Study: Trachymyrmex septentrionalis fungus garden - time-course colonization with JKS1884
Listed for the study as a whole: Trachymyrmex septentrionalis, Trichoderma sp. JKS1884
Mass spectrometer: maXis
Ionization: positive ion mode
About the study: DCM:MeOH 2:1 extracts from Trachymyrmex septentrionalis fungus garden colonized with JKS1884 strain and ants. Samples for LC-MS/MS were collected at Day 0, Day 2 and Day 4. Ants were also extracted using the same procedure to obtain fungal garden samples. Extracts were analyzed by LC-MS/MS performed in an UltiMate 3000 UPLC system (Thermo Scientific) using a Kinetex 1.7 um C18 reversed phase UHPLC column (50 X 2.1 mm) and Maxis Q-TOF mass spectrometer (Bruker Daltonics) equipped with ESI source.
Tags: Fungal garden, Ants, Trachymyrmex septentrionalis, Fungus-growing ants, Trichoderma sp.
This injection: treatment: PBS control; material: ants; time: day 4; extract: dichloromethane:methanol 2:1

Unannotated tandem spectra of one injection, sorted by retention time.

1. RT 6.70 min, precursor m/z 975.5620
LOW [0-8%]: 938.5326, 808.4401, 770.4753, 654.3670, 568.3065, 441.2584, 270.1438
MID [8-33%]: 973.0555, 972.5551, 972.0455, 851.4939, 807.4335, 793.4761, 792.4683, 769.4841, 739.4189, 738.4108, 653.3641, 440.2459, 355.1930
HIGH [33-100%]: 975.5640, 791.4636

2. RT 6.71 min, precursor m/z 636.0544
LOW [0-8%]: 412.2554, 300.1779, 229.1552, 214.1185
MID [8-33%]: 441.2557, 395.2619, 384.2246, 375.2266, 357.2106, 356.2012, 327.2068, 283.1874, 271.1485, 242.1492, 197.1303, 169.1357
HIGH [33-100%]: 440.2498, 355.1970, 299.1710, 282.1825, 270.1443, 199.1087

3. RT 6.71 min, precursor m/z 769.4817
LOW [0-8%]: 653.3587, 523.3235, 412.2901, 410.2328, 395.2649, 393.2171, 375.2237, 358.1983, 357.2049, 340.1834, 339.2029, 258.1072, 208.2124, 118.1221
MID [8-33%]: 474.3756, 367.2710, 327.2026, 283.1838, 229.1572, 197.1317, 169.1367
HIGH [33-100%]: 282.1800

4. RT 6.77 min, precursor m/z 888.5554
MID [8-33%]: 853.5488, 750.4472, 740.4374, 653.3981, 626.4212, 622.3969, 613.4072, 537.3397, 513.3090, 499.2878, 498.2945, 426.2694, 382.2555, 381.2466, 327.2016, 301.1591, 296.1994
HIGH [33-100%]: 739.4344, 612.4075, 512.3065, 413.2386, 300.1560

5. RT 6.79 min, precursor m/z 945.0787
LOW [0-8%]: 923.5352, 852.5007, 664.4426, 652.3731, 441.2548, 356.2011, 270.1464
MID [8-33%]: 922.5427, 851.5032, 771.4899, 739.4092, 738.4160, 654.3618, 653.3605, 523.3224, 440.2473, 395.2644, 375.2207, 355.1965, 282.1805
HIGH [33-100%]: 770.4842, 769.4827

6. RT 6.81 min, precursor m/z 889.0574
MID [8-33%]: 853.5487, 740.4362, 739.4366, 626.4233, 623.3766, 622.4077, 622.0205, 613.4122, 537.3416, 513.3118, 498.2865, 428.2701, 414.2349, 413.2359, 381.2458, 341.2213, 300.1509, 284.1625, 282.1447, 270.3105
HIGH [33-100%]: 612.4036, 512.3069

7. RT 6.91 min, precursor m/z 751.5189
LOW [0-8%]: 748.8660, 734.5925, 542.2007, 489.2299, 417.1334, 368.0735, 337.2315, 315.1910, 234.2197, 228.1431, 227.1007, 212.1647, 191.1676, 188.1586, 155.1066, 133.0880, 131.0910, 129.0580, 125.0022, 105.0776
MID [8-33%]: 184.0744
HIGH [33-100%]: 751.5183

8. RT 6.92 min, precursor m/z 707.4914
LOW [0-8%]: 705.4937, 689.0216, 599.5056, 573.2394, 568.5045, 523.0593, 478.9669, 387.1696, 357.2097, 350.3065, 331.0865, 314.7864, 280.9824, 247.0767, 231.1372, 221.1341, 215.0333, 194.1870, 184.0759, 177.1134, 163.0851
HIGH [33-100%]: 707.4910

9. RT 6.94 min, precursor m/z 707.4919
LOW [0-8%]: 705.4913, 644.9943, 622.0167, 601.1830, 597.1024, 578.4131, 570.2628, 377.2560, 343.2277, 341.2302, 333.2258, 324.2200, 277.1280, 274.9676, 245.2236, 243.0714, 221.1400, 217.0875, 157.0359, 139.1136
MID [8-33%]: 184.0769
HIGH [33-100%]: 707.4922

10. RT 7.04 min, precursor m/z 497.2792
LOW [0-8%]: 445.3127, 442.2083, 442.1404, 365.1874, 311.2572, 309.1161, 238.1713, 235.0468, 223.0963, 213.0047, 185.1198, 184.1742, 135.1275, 123.0435, 117.0740
MID [8-33%]: 385.1522
HIGH [33-100%]: 497.2737, 441.2155

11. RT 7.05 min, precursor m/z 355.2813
LOW [0-8%]: 338.3747, 336.3604, 312.2950, 308.3351, 261.2223, 242.2522, 230.1352, 216.1175, 195.1975, 183.1044, 177.1666, 173.0795, 163.0240, 155.1226, 151.0782, 143.0934, 113.0814, 102.0455, 100.1181, 97.1061, 95.0748
HIGH [33-100%]: 355.2818

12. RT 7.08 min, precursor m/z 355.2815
MID [8-33%]: 338.3760, 336.3597, 336.3369, 319.2053, 308.3246, 303.1876, 293.1630, 277.2352, 258.1766, 225.1817, 211.0525, 161.0975, 135.1188, 125.1006, 120.0433, 117.0768, 112.1197, 99.0869
HIGH [33-100%]: 355.2812

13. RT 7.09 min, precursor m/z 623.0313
LOW [0-8%]: 478.9882, 457.9810, 373.9644, 353.9538, 329.9575, 291.9388, 290.9286, 287.9472, 269.9379
MID [8-33%]: 558.0164, 541.0100, 475.9927, 455.9869, 415.9718, 413.9755, 393.9697, 351.9610, 331.9528, 289.9438
HIGH [33-100%]: 623.0314, 540.0055, 477.9886

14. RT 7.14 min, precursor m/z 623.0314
LOW [0-8%]: 478.9867, 457.9824, 395.9664, 373.9606, 353.9528, 329.9568, 291.9394, 290.9269, 287.9466
MID [8-33%]: 541.0069, 475.9919, 455.9849, 415.9716, 413.9753, 393.9696, 351.9587, 331.9526, 289.9429
HIGH [33-100%]: 623.0311, 558.0165, 540.0049, 477.9882

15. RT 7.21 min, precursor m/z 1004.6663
LOW [0-8%]: 983.5726, 760.5258, 759.5143, 758.5195, 700.4526, 653.3611, 645.3402, 427.0196, 419.1723, 301.1364, 274.0254, 271.1173, 270.1900, 241.1767, 232.0538, 199.1138, 186.0902, 148.0940, 131.0913, 109.1051
HIGH [33-100%]: 1004.6701

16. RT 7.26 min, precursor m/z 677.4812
LOW [0-8%]: 675.5501, 675.4136, 659.4121, 616.9200, 577.4774, 506.2201, 431.3153, 420.1983, 402.2010, 365.1194, 357.1461, 347.2431, 347.1701, 238.1340, 229.0891, 221.1137, 206.1904, 192.1775, 185.0765, 173.1354
HIGH [33-100%]: 677.4807, 184.0772

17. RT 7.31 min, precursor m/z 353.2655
HIGH [33-100%]: 353.2636, 350.9341, 336.3485, 314.2886, 231.1812, 200.0345, 195.1548, 166.0973, 123.1221, 117.0833, 108.0966

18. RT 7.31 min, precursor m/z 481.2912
LOW [0-8%]: 373.2297, 345.9912, 325.8091, 303.1983, 239.1450, 223.0625, 221.2319, 205.1194, 203.0663, 191.1048, 190.9194, 159.1197, 151.1561, 150.1455, 145.0815, 143.0875, 136.1170, 133.0920, 107.0743
MID [8-33%]: 356.2291
HIGH [33-100%]: 481.2908, 355.2238

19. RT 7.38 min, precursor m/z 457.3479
LOW [0-8%]: 454.5024, 395.3765, 324.0392, 319.1130, 315.2354, 276.0262, 261.1852, 247.2500, 227.0713, 222.8850, 211.1505, 204.0433, 203.1807, 192.1198, 107.0939
HIGH [33-100%]: 457.3495

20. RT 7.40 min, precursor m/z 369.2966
LOW [0-8%]: 367.3748, 353.3921, 338.3094, 325.2003, 324.3646, 310.3066, 282.3120, 247.9300, 177.0413, 133.0713, 109.1097
MID [8-33%]: 311.2962
HIGH [33-100%]: 369.2962

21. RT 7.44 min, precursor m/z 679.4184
LOW [0-8%]: 677.4008, 660.3632, 325.1891, 323.1804, 185.0812
HIGH [33-100%]: 679.4192, 184.0764

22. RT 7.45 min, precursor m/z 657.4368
LOW [0-8%]: 528.3054, 520.5178, 472.2404, 433.1866, 379.2443, 285.1358, 220.1775, 208.2069, 206.1958, 161.0859, 107.0571
MID [8-33%]: 527.2939, 471.2395, 415.1724, 324.1885, 268.1252, 259.1707, 219.1761, 163.1164, 149.0640
HIGH [33-100%]: 323.1847, 267.1229

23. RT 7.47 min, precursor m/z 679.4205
LOW [0-8%]: 677.4018, 436.3221, 432.3475, 353.2675, 339.1883, 311.2907, 185.0751, 175.1278
MID [8-33%]: 679.4124
HIGH [33-100%]: 184.0757

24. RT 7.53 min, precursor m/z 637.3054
LOW [0-8%]: 583.2474, 527.1876, 525.1266, 470.1159, 469.1209, 394.0916, 339.0281, 338.0243, 260.9926, 239.0418, 161.1366, 151.0216
MID [8-33%]: 637.3021, 582.2469, 526.1831, 147.1206
HIGH [33-100%]: 581.2420, 525.1781, 393.0851, 337.0252

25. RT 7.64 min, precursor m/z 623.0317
LOW [0-8%]: 559.0184, 478.9904, 457.9834, 395.9646, 353.9573, 329.9590, 290.9278, 289.9439, 287.9484, 269.9402
MID [8-33%]: 558.0183, 541.0117, 475.9915, 455.9858, 415.9715, 413.9770, 393.9711, 351.9602, 331.9546
HIGH [33-100%]: 623.0334, 540.0066, 477.9898

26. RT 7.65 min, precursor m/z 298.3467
LOW [0-8%]: 257.2475, 256.3045, 219.2153, 217.1320, 194.1197, 187.1750, 137.1351
MID [8-33%]: 265.0739
HIGH [33-100%]: 298.3452

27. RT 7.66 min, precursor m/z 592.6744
LOW [0-8%]: 590.6559, 590.3633, 562.2501, 530.3403, 452.3539, 341.2791, 340.3850, 331.2148, 315.2361, 313.1952, 308.1753, 302.2189, 281.1373, 280.1028, 216.1054, 199.0389, 194.0544, 190.1574, 184.0714, 151.0806, 99.0808
HIGH [33-100%]: 592.6740

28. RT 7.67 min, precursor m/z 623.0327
LOW [0-8%]: 478.9891, 457.9854, 395.9657, 391.9732, 353.9543, 351.9601, 291.9413, 289.9424, 287.9470
MID [8-33%]: 558.0170, 541.0085, 475.9919, 455.9872, 415.9724, 413.9760, 393.9700, 331.9549
HIGH [33-100%]: 623.0332, 540.0067, 477.9897

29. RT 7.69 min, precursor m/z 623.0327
LOW [0-8%]: 478.9897, 457.9860, 395.9643, 373.9643, 353.9568, 291.9388, 289.9445, 269.9388
MID [8-33%]: 558.0177, 541.0107, 475.9939, 455.9867, 415.9729, 413.9775, 393.9708, 351.9609, 331.9544
HIGH [33-100%]: 623.0323, 540.0071, 477.9903

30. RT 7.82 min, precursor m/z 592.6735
LOW [0-8%]: 590.6575, 531.3215, 340.4033, 322.1687, 308.2974, 305.1447, 292.1546, 284.3255, 281.1417, 279.2248, 269.1620, 263.1219, 245.1146, 237.1439, 233.1926, 203.1806, 184.0816, 175.1132, 151.0808, 125.0080, 117.0425
HIGH [33-100%]: 592.6736

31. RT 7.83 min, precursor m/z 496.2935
LOW [0-8%]: 493.5481, 493.3163, 452.3095, 368.3486, 290.3026, 284.3330, 279.2308, 258.1143, 227.1250, 184.0706, 177.0923, 175.1504, 173.1274, 152.0361, 132.0975
MID [8-33%]: 494.5676
HIGH [33-100%]: 496.2928

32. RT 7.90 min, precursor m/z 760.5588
MID [8-33%]: 580.4893, 528.4867, 436.3432, 308.2572, 292.2609, 291.2484, 278.2513, 275.2396, 274.2562, 274.2274, 273.2197, 262.2556, 257.2254, 245.2276, 185.0760, 156.1068, 145.1027, 126.0970
HIGH [33-100%]: 290.2477, 272.2570, 184.0750, 138.0950

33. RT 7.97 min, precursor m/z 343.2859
LOW [0-8%]: 341.2741, 341.1691, 324.3314, 312.3199, 301.0796, 299.3058, 298.2995, 282.3315, 236.2386, 209.2137, 207.1933, 185.0769, 179.0246, 178.1596, 142.1647, 121.1044, 108.0900, 106.0449
MID [8-33%]: 341.4043, 206.1925
HIGH [33-100%]: 208.2072, 184.0750

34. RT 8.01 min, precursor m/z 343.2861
LOW [0-8%]: 341.3928, 340.3907, 312.3270, 284.2960, 207.2014, 194.1953, 186.0796, 185.0820, 135.1183, 98.9907
MID [8-33%]: 209.2091, 206.1906, 125.0056
HIGH [33-100%]: 208.2082, 184.0746

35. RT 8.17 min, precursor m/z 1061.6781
MID [8-33%]: 975.5790, 974.5930, 902.5740, 901.5737, 883.5560, 827.5010, 755.4807, 753.4960, 741.4501, 723.4548, 604.3563, 603.3516, 599.3539, 589.3304, 587.3581, 573.3373, 571.3564, 489.2435, 443.2409, 333.2042
HIGH [33-100%]: 1061.6776, 973.5858

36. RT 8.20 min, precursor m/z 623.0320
LOW [0-8%]: 559.0166, 478.9878, 457.9823, 395.9656, 373.9638, 353.9569, 333.9494, 329.9597, 289.9430, 287.9468
MID [8-33%]: 558.0158, 541.0081, 475.9935, 455.9878, 415.9716, 413.9767, 393.9700, 351.9593, 331.9534
HIGH [33-100%]: 623.0317, 540.0060, 477.9876

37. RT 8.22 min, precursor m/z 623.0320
LOW [0-8%]: 478.9862, 463.3376, 395.9657, 353.9553, 329.9584, 311.9467, 289.9439, 287.9458, 269.9356
MID [8-33%]: 558.0158, 541.0106, 475.9931, 457.9822, 455.9865, 415.9716, 413.9762, 393.9706, 351.9610, 331.9532
HIGH [33-100%]: 623.0319, 540.0061, 477.9878

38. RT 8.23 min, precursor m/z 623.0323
LOW [0-8%]: 559.0176, 457.9835, 395.9659, 373.9646, 291.9380, 290.9266, 287.9483, 245.9371, 204.9758
MID [8-33%]: 541.0072, 475.9937, 455.9878, 415.9715, 413.9758, 393.9696, 351.9601, 331.9525, 289.9431
HIGH [33-100%]: 623.0317, 558.0171, 540.0055, 477.9884

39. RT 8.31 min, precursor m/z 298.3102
LOW [0-8%]: 261.1927, 257.2987, 257.1502, 256.2630, 225.0769, 215.0950, 199.0665, 186.1835, 176.1025, 145.1020, 109.1064
MID [8-33%]: 296.2936
HIGH [33-100%]: 298.3094

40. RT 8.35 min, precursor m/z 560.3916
LOW [0-8%]: 558.3885, 449.2723, 389.2453, 336.1387, 305.1722, 277.1250, 276.1216, 237.1266, 234.1127, 218.1154, 216.1006, 191.1274, 163.1148
MID [8-33%]: 501.3746, 500.3703, 448.2644, 388.2466, 254.1400, 236.1291, 208.1345, 190.1242
HIGH [33-100%]: 560.3893

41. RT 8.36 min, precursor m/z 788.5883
LOW [0-8%]: 786.5039, 608.5198, 574.5158, 464.3716, 292.2625, 291.2373, 274.2281, 273.2220, 245.2264, 156.1056, 155.1452, 145.1055
MID [8-33%]: 308.2596, 300.2882, 290.2492, 275.2383, 274.2542, 257.2256, 186.0809, 185.0782, 138.0955
HIGH [33-100%]: 184.0754

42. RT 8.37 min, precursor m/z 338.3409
MID [8-33%]: 321.3142, 303.3013, 296.3259, 254.2499, 198.1844, 177.1665, 163.1508, 142.1283, 139.1134, 123.1220, 121.1036, 114.0962, 111.1202, 111.0863, 100.0796, 97.1049, 95.0925
HIGH [33-100%]: 338.3405, 149.1346, 135.1201, 109.1050, 97.0701

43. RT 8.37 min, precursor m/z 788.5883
LOW [0-8%]: 615.5645, 308.2616, 292.2521, 291.2568, 278.2482, 275.2359, 274.2516, 273.2223, 261.2253, 257.2272, 156.1041, 147.1201, 145.1037, 135.1193, 119.0909
MID [8-33%]: 786.5027, 300.2908, 290.2498, 186.0759, 185.0791, 138.0957
HIGH [33-100%]: 184.0760

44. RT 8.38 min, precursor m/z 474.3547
LOW [0-8%]: 413.2738, 363.1625, 323.1980, 301.1476, 263.1403, 251.1184, 250.1036, 219.1814, 212.2345, 197.0837, 189.0171, 187.1016, 187.0739, 184.0592, 183.0707, 175.1223, 172.0917, 161.0397, 135.0825
MID [8-33%]: 363.2375
HIGH [33-100%]: 474.3548, 362.2288

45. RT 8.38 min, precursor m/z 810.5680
LOW [0-8%]: 810.5674, 640.3987, 626.5243, 433.3466, 418.3700, 417.3670, 415.2687, 348.2772, 340.2904, 339.2857, 222.0949, 203.0565, 133.1079, 121.1039, 113.0263
MID [8-33%]: 625.5195, 474.3611, 413.2643, 354.1332, 201.0365, 185.0763
HIGH [33-100%]: 184.0741

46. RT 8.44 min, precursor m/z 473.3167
LOW [0-8%]: 418.2523, 363.1989, 361.1364, 250.0660, 229.0951, 207.1339, 147.1180
MID [8-33%]: 417.2535, 362.1953, 306.1317
HIGH [33-100%]: 361.1919, 305.1304, 249.0685

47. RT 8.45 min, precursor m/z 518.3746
LOW [0-8%]: 418.2512, 363.2052, 307.1345, 306.1388, 300.0634, 260.1813, 250.0737, 249.0682, 191.1066, 133.1040
MID [8-33%]: 473.3110, 417.2533, 362.1942, 305.1281
HIGH [33-100%]: 361.1917

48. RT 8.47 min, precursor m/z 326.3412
LOW [0-8%]: 324.3596, 324.3225, 286.3046, 279.1345, 257.8782, 223.8992, 203.1438, 185.1487, 183.0573, 151.0851, 144.1407, 109.0678
MID [8-33%]: 285.2986
HIGH [33-100%]: 326.3404, 284.2975

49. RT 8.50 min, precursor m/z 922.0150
LOW [0-8%]: 804.5377, 786.5054, 774.5728, 602.5138, 452.5322, 445.2303, 395.2314, 365.1454, 338.2647, 306.2791, 305.9778, 299.1451, 293.1256, 290.1459, 223.1360, 206.0571, 184.0686, 177.1635, 147.0832, 135.1234
MID [8-33%]: 324.9959
HIGH [33-100%]: 922.0090

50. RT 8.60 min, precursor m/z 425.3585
LOW [0-8%]: 411.3532, 406.2910, 343.1263, 342.1609, 314.3650, 308.3164, 266.1001, 242.2056, 215.1488, 177.1178, 175.1291, 169.1014, 157.1022, 149.1046, 107.0958, 101.0722, 95.0947
HIGH [33-100%]: 425.3582

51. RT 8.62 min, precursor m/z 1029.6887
MID [8-33%]: 943.6033, 907.5912, 854.5148, 811.5748, 782.4926, 763.4799, 699.4449, 697.4263, 669.4058, 655.3853, 629.3691, 613.3654, 557.3439, 501.2874, 317.2032
HIGH [33-100%]: 1029.6936, 942.6085, 941.5993, 923.5825, 853.5111, 781.4926, 335.2145

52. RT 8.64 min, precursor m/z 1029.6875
MID [8-33%]: 869.5813, 853.5063, 851.5786, 795.5008, 757.4921, 755.4845, 739.4761, 717.4560, 701.4592, 700.4538, 699.4480, 685.4669, 669.3889, 641.3740, 629.3729, 617.3698, 335.2194, 333.2041
HIGH [33-100%]: 1029.6840, 942.5978, 941.6003, 781.4896

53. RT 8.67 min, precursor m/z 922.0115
LOW [0-8%]: 731.4151, 695.3702, 675.3502, 585.3642, 563.2321, 184.0753
MID [8-33%]: 732.4310, 676.3682, 620.2993, 619.2868, 581.2431, 564.2307, 529.3141, 528.3033, 527.2932, 473.2458, 417.1777, 416.1761
HIGH [33-100%]: 922.0123, 472.2440, 471.2418, 415.1752

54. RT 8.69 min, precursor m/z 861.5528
LOW [0-8%]: 732.4223, 637.2979, 620.2901, 583.3649, 582.2422, 564.2317, 529.3055, 417.1780
MID [8-33%]: 731.4117, 675.3497, 619.2888, 581.2371, 563.2257, 528.3033, 472.2416, 416.1786, 219.1747, 163.1143, 149.0626
HIGH [33-100%]: 527.2993, 471.2368, 415.1743

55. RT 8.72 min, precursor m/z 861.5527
LOW [0-8%]: 581.2344
MID [8-33%]: 861.5578, 731.4144, 675.3619, 637.3014, 619.2913, 583.3694, 563.2260, 529.3051, 528.3003, 441.2927, 416.1789, 267.1242, 259.1727, 219.1766, 208.2075, 163.1150, 149.0623
HIGH [33-100%]: 527.2966, 472.2434, 471.2347, 415.1742

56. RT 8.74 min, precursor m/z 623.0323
LOW [0-8%]: 478.9871, 457.9839, 395.9675, 373.9631, 353.9547, 352.9446, 291.9374, 289.9419, 287.9463, 269.9359
MID [8-33%]: 558.0167, 541.0089, 475.9916, 455.9880, 415.9707, 413.9757, 393.9694, 351.9584, 331.9548
HIGH [33-100%]: 623.0329, 540.0049, 477.9888

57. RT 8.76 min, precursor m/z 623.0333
LOW [0-8%]: 559.0167, 457.9847, 411.9842, 391.9755, 353.9567, 311.9469, 291.9364, 290.9281, 289.9431, 287.9473
MID [8-33%]: 558.0156, 541.0071, 475.9930, 455.9858, 415.9716, 413.9764, 393.9698, 351.9591, 331.9530
HIGH [33-100%]: 623.0317, 540.0059, 477.9893

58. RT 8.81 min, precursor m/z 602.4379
LOW [0-8%]: 546.3791, 493.3046, 491.3143, 489.2920, 444.3041, 379.1967, 378.1934, 376.1736, 360.1855, 348.2428, 326.3835, 227.0994, 209.0798, 189.1626, 187.1488, 184.0729, 181.0896, 127.1191
MID [8-33%]: 600.4187, 490.3121, 488.2876
HIGH [33-100%]: 602.4358

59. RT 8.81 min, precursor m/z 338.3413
LOW [0-8%]: 321.3119, 298.3567, 284.2890, 254.2491, 250.1199, 198.1734, 182.0707, 170.1564, 158.9326, 149.1388, 149.1055, 135.1205, 125.9926, 114.0955, 102.0982
MID [8-33%]: 336.3217, 336.2517, 184.0744, 107.0932, 97.0693, 95.0924
HIGH [33-100%]: 338.3400

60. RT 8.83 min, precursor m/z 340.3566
LOW [0-8%]: 338.3044, 299.0973, 298.2910, 293.1751, 256.2595, 255.0723, 254.2434, 250.2541, 228.2313, 226.1083, 200.0732, 184.0724, 182.1525, 180.1771, 156.1792, 138.1300, 137.0995, 127.0841, 121.1117, 97.1115
MID [8-33%]: 338.3422
HIGH [33-100%]: 340.3561
